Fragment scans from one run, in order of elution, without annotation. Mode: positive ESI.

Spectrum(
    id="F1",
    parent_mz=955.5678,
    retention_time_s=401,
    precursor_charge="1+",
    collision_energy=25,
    mz=np.array([955.5665]),
    relInt=np.array([100])
)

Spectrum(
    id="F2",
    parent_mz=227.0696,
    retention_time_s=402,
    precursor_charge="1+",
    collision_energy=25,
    mz=np.array([84.9600, 90.9769, 102.9703, 125.0957, 125.9861, 143.9965, 158.9637, 162.0072, 163.0273]),
    relInt=np.array([15, 100, 2, 2, 8, 12, 17, 2, 4])
)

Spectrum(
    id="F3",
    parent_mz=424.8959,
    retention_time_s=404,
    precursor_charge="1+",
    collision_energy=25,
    mz=np.array([80.9481, 90.9769, 95.0857, 96.9214, 133.0856, 158.9639, 220.9340, 226.9516, 288.9212, 356.8497, 357.1481]),
    relInt=np.array([4, 54, 3, 2, 2, 3, 100, 3, 72, 3, 3])
)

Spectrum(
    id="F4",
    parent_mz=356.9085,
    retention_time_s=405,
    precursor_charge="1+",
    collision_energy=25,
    mz=np.array([80.9482, 90.9769, 158.9634, 220.9339, 288.9211]),
    relInt=np.array([2, 59, 3, 100, 46])
)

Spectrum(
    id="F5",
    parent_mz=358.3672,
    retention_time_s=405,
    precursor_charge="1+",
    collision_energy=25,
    mz=np.array([80.9481, 90.9769, 152.9468, 161.0180, 164.9197, 168.9633, 220.9340, 221.9371, 290.9761, 298.8786, 298.9153, 301.8357, 316.8878, 330.8958, 340.3573, 358.3672]),
    relInt=np.array([1, 4, 1, 1, 1, 1, 2, 1, 1, 3, 1, 1, 1, 1, 1, 100])
)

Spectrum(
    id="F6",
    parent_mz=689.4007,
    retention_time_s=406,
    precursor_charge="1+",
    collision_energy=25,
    mz=np.array([89.0598, 90.9768, 184.0730, 288.9224, 301.1399, 301.8368, 317.1357, 395.6617, 411.2474, 429.2603, 485.7930, 577.2746, 689.4001]),
    relInt=np.array([1, 2, 8, 1, 2, 1, 2, 1, 4, 11, 1, 9, 100])
)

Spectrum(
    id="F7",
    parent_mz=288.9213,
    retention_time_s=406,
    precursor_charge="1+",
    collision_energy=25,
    mz=np.array([90.9769, 220.9339]),
    relInt=np.array([100, 58])
)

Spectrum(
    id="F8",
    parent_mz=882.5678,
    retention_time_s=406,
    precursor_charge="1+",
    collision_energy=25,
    mz=np.array([86.0970, 104.1067, 184.0729, 213.9884, 222.0885, 282.1083, 301.8218, 354.1284, 882.5712]),
    relInt=np.array([6, 2, 100, 4, 8, 2, 3, 2, 5])
)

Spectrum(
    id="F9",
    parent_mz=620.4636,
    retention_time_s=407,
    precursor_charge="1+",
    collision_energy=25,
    mz=np.array([80.9479, 86.0964, 90.9769, 104.1072, 125.0005, 184.0730, 214.0115, 214.0354, 220.9330, 258.1071, 280.8946, 288.9198, 301.8158, 301.8492, 365.3418, 543.3745, 602.4540, 620.4612]),
    relInt=np.array([2, 7, 3, 80, 2, 100, 4, 4, 3, 2, 3, 5, 3, 4, 9, 2, 15, 60])
)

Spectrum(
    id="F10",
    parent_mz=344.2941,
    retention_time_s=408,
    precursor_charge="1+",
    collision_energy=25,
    mz=np.array([344.2938]),
    relInt=np.array([100])
)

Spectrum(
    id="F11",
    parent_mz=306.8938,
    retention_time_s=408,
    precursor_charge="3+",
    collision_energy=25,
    mz=np.array([90.9769, 158.9635, 216.8989, 238.9067, 260.8882, 266.8914, 271.1680, 275.1998, 289.1787]),
    relInt=np.array([100, 8, 9, 21, 8, 3, 3, 3, 9])
)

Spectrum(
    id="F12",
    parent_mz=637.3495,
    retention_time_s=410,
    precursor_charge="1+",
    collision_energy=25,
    mz=np.array([90.9770, 133.0856, 184.0740, 262.9244, 288.9215, 301.8249, 329.1674, 349.0204, 489.2610, 507.3201, 513.4443, 581.2490, 613.8199, 637.3483]),
    relInt=np.array([3, 1, 1, 1, 3, 2, 1, 1, 3, 4, 2, 1, 1, 100])
)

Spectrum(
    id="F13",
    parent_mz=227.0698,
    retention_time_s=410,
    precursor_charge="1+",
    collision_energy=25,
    mz=np.array([84.9601, 90.9769, 102.9706, 125.9861, 143.9966, 158.9638, 163.0274, 167.0123]),
    relInt=np.array([14, 100, 2, 8, 11, 17, 4, 2])
)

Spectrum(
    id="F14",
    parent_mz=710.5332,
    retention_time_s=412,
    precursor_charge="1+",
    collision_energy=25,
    mz=np.array([86.0968, 184.0729, 411.3464, 710.5302]),
    relInt=np.array([3, 100, 3, 6])
)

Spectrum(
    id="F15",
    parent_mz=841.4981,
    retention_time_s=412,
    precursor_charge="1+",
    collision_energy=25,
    mz=np.array([90.9768, 120.9659, 176.9917, 184.0730, 218.0862, 301.8390, 337.2723, 385.2738, 407.2519, 425.2630, 439.2185, 457.2307, 487.2206, 505.2316, 741.2034, 823.4899, 841.4930]),
    relInt=np.array([5, 5, 4, 16, 4, 5, 12, 6, 5, 10, 9, 61, 17, 100, 4, 12, 54])
)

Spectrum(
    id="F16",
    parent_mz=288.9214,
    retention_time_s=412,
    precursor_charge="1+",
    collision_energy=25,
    mz=np.array([90.9769, 220.9339]),
    relInt=np.array([100, 59])
)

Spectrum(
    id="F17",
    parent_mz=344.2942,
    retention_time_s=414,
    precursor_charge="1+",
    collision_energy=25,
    mz=np.array([89.0599, 133.0854, 327.2014, 344.2939]),
    relInt=np.array([1, 1, 1, 100])
)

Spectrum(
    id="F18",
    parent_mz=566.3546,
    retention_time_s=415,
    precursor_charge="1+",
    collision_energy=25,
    mz=np.array([86.0968, 104.1071, 124.9996, 167.9792, 184.0730, 350.8912, 505.3018, 523.3126, 566.3553]),
    relInt=np.array([3, 100, 2, 16, 10, 2, 11, 3, 59])
)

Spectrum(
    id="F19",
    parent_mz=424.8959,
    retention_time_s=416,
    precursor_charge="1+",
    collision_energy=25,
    mz=np.array([80.9481, 81.0702, 85.1014, 90.9769, 95.0857, 96.9218, 109.1014, 133.0856, 158.9635, 165.0913, 203.1058, 220.9340, 226.9512, 239.1497, 288.9212, 301.8086, 301.8503, 356.8479, 357.1468]),
    relInt=np.array([4, 3, 2, 53, 4, 2, 3, 2, 3, 6, 2, 100, 3, 3, 73, 4, 5, 4, 2])
)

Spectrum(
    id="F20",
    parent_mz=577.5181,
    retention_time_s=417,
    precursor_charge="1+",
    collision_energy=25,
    mz=np.array([80.9479, 81.0702, 83.0857, 85.1014, 90.9767, 95.0858, 97.1013, 109.1016, 111.1165, 121.1010, 123.1166, 135.1163, 137.1319, 149.1317, 184.0721, 239.0938, 239.2357, 265.2517, 288.9214, 299.0614, 301.8175, 577.5151]),
    relInt=np.array([3, 14, 13, 8, 4, 21, 9, 12, 4, 6, 7, 6, 3, 5, 4, 4, 7, 8, 6, 4, 3, 100])
)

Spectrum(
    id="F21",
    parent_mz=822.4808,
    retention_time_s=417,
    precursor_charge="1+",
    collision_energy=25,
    mz=np.array([86.0967, 184.0728, 523.4686, 639.4914, 763.4872, 804.5502, 822.4736]),
    relInt=np.array([4, 100, 2, 4, 3, 8, 20])
)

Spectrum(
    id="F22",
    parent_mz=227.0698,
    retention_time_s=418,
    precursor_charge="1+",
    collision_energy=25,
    mz=np.array([84.9600, 90.9769, 102.9706, 125.0959, 125.9861, 143.9965, 158.9637, 163.0273, 167.0126]),
    relInt=np.array([15, 100, 2, 2, 7, 11, 17, 3, 2])
)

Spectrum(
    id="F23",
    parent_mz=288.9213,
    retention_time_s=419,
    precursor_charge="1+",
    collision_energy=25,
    mz=np.array([90.9769, 220.9339]),
    relInt=np.array([100, 60])
)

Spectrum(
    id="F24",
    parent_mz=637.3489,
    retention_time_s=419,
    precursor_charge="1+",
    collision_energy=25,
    mz=np.array([90.9768, 175.0324, 184.0739, 220.9347, 288.9203, 301.8230, 489.2605, 507.3158, 581.2361, 637.3486]),
    relInt=np.array([2, 1, 1, 1, 1, 3, 4, 2, 1, 100])
)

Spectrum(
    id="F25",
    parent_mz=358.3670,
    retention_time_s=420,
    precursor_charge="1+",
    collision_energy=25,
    mz=np.array([80.9481, 82.9453, 90.9769, 161.0179, 168.9634, 220.9339, 221.9365, 289.9259, 290.9775, 298.8767, 298.9160, 301.8147, 330.8949, 340.3554, 358.3671]),
    relInt=np.array([1, 1, 3, 1, 1, 2, 1, 1, 1, 3, 1, 1, 1, 1, 100])
)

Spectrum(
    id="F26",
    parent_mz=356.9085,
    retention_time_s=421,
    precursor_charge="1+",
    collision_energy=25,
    mz=np.array([90.9769, 158.9640, 220.9340, 288.9211, 301.8148]),
    relInt=np.array([61, 4, 100, 49, 3])
)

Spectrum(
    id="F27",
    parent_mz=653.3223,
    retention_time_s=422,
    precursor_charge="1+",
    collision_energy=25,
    mz=np.array([80.9480, 90.9771, 184.0740, 188.9516, 216.0757, 239.0848, 288.9208, 301.8406, 398.1060, 567.3314, 653.3208]),
    relInt=np.array([13, 31, 13, 11, 19, 12, 15, 18, 11, 13, 100])
)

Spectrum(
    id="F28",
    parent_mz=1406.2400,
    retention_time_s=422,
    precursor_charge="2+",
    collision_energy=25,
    mz=np.array([86.0968, 104.1078, 120.0810, 186.0764, 204.0855, 216.5500, 264.7784, 301.8262, 366.1408, 546.5359, 618.2997, 618.7939, 678.3353, 748.8616, 749.3689, 911.4862, 1019.5240, 1184.0902, 1286.4312, 1469.1576, 2651.6953, 2793.8201]),
    relInt=np.array([100, 32, 55, 22, 25, 25, 23, 34, 34, 23, 25, 25, 28, 31, 42, 31, 31, 23, 27, 25, 29, 27])
)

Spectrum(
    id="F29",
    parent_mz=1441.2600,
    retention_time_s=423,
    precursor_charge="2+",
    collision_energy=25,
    mz=np.array([86.0914, 86.0969, 104.1070, 115.4755, 120.0810, 214.0789, 301.8477, 364.1704, 701.1760, 713.8463, 727.3466, 727.8499, 783.8809, 784.3868, 840.4383, 840.9185, 896.9794, 946.4919, 1036.7714, 1055.0579, 1574.3168, 2028.5182]),
    relInt=np.array([32, 100, 68, 34, 65, 69, 60, 34, 36, 34, 60, 36, 40, 74, 42, 50, 40, 48, 33, 62, 38, 37])
)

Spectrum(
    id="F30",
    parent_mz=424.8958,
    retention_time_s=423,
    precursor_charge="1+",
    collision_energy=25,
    mz=np.array([76.0396, 80.9481, 89.0601, 90.9769, 95.0857, 97.1014, 113.0602, 133.0863, 158.9643, 220.9339, 239.1473, 288.9211, 301.8263, 356.8468]),
    relInt=np.array([2, 2, 3, 52, 4, 2, 2, 2, 2, 100, 3, 66, 2, 3])
)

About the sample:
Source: Homo sapiens
Instrument: ABI Sciex 6600 TripleTOF
Strain: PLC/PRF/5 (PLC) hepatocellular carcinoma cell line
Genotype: circLARP2 knockout
Material: Cultured cells
This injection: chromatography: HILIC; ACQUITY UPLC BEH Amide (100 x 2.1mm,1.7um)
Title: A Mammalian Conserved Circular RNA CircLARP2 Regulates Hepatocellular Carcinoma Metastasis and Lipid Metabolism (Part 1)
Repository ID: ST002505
